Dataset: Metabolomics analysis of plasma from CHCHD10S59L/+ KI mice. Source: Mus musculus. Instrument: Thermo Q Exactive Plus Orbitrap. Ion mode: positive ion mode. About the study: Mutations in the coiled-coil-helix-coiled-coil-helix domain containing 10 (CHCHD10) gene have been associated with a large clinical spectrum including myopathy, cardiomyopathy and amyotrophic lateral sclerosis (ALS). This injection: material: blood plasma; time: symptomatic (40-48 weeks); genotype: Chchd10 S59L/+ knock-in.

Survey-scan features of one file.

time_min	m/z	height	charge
5.99	80.949	1.3e6	-
6.00	174.124	9.1e5	-
6.01	543.428	4.4e5	1
6.04	128.071	1.2e6	-
6.05	226.864	4.4e5	-
6.06	90.968	8.8e5	-
6.06	158.943	5.9e5	-
6.07	128.071	9.8e5	-
6.07	201.093	4.4e5	-
6.07	122.097	1.8e6	-
6.07	805.350	1.3e6	-
6.07	203.053	4.1e5	-
6.07	703.870	2.5e6	-
6.07	227.042	7.0e5	-
6.07	91.000	4.0e5	-
6.08	422.883	9.2e5	-
6.08	156.063	5.4e5	-
6.08	343.112	4.1e5	-
6.09	159.968	2.5e6	-
6.09	737.362	9.7e5	2
6.09	805.851	6.8e5	-
6.09	354.896	5.2e5	-
6.09	91.981	1.5e6	-
6.09	228.085	7.3e5	-
6.10	692.837	1.0e6	-
6.10	828.813	4.4e5	-
6.10	771.356	1.4e6	-
6.10	558.859	5.1e5	-
6.10	270.978	4.3e5	-
6.11	840.846	4.7e5	-
6.11	160.969	9.8e5	-
6.11	135.003	6.6e5	-
6.12	170.079	1.9e6	1
6.12	636.883	1.3e6	-
6.12	202.069	1.3e6	-
6.12	92.982	6.1e5	-
6.12	703.368	5.9e5	-
6.13	352.899	1.9e6	-
6.13	327.117	1.7e6	1
6.13	364.932	1.4e6	-
6.13	128.071	1.0e6	-
6.13	626.847	4.9e5	-
6.13	694.835	4.0e5	-
6.14	319.151	2.4e6	-
6.14	420.886	2.3e6	1
6.14	556.861	1.6e6	-
6.14	760.825	9.6e5	-
6.14	347.231	8.5e5	-
6.14	210.111	5.0e5	-
6.14	765.840	4.9e5	-
6.14	867.821	4.8e5	-
6.14	195.074	4.7e5	-
6.14	184.059	4.3e5	-
6.15	704.871	9.5e5	-
6.15	132.004	1.8e6	-
6.16	61.041	6.0e5	-
6.16	839.344	5.4e5	-
6.16	799.834	4.7e5	-
6.16	128.071	1.1e6	-
6.16	90.968	5.0e5	-
6.17	488.874	1.7e6	-
6.17	624.849	1.4e6	-
6.17	354.896	6.3e5	-
6.17	490.871	5.7e5	-
6.18	668.872	1.1e6	-
6.18	227.043	6.1e5	-
6.19	199.991	5.0e5	-
6.19	106.087	1.2e6	-
6.21	128.071	1.3e6	-
6.21	365.107	1.2e6	1
6.21	103.055	8.9e5	-
6.21	72.082	4.6e5	-
6.23	74.097	6.3e5	-
6.23	657.369	4.6e5	1
6.23	310.058	9.5e5	1
6.23	378.008	6.7e5	-
6.24	128.071	1.4e6	-
6.24	310.020	1.3e6	-
6.24	266.056	1.3e6	1
6.24	288.038	1.1e6	1
6.24	332.040	1.1e6	-
6.24	123.056	6.9e5	1
6.24	400.027	6.2e5	1
6.24	141.066	1.8e6	1
6.24	218.920	1.7e6	-
6.24	281.905	1.3e6	-
6.24	82.946	9.1e5	-
6.24	245.075	6.8e5	-
6.24	417.881	4.7e5	-
6.24	288.076	4.3e5	-
6.24	169.986	4.2e5	-
6.24	270.065	1.0e6	-
6.24	685.965	4.3e5	1
6.25	278.038	9.8e5	1
6.26	414.014	1.2e6	-
6.26	482.001	1.0e6	1
6.26	74.097	8.4e5	-
6.26	72.082	7.4e5	-
6.26	116.108	7.2e5	-
6.26	617.977	6.3e5	-
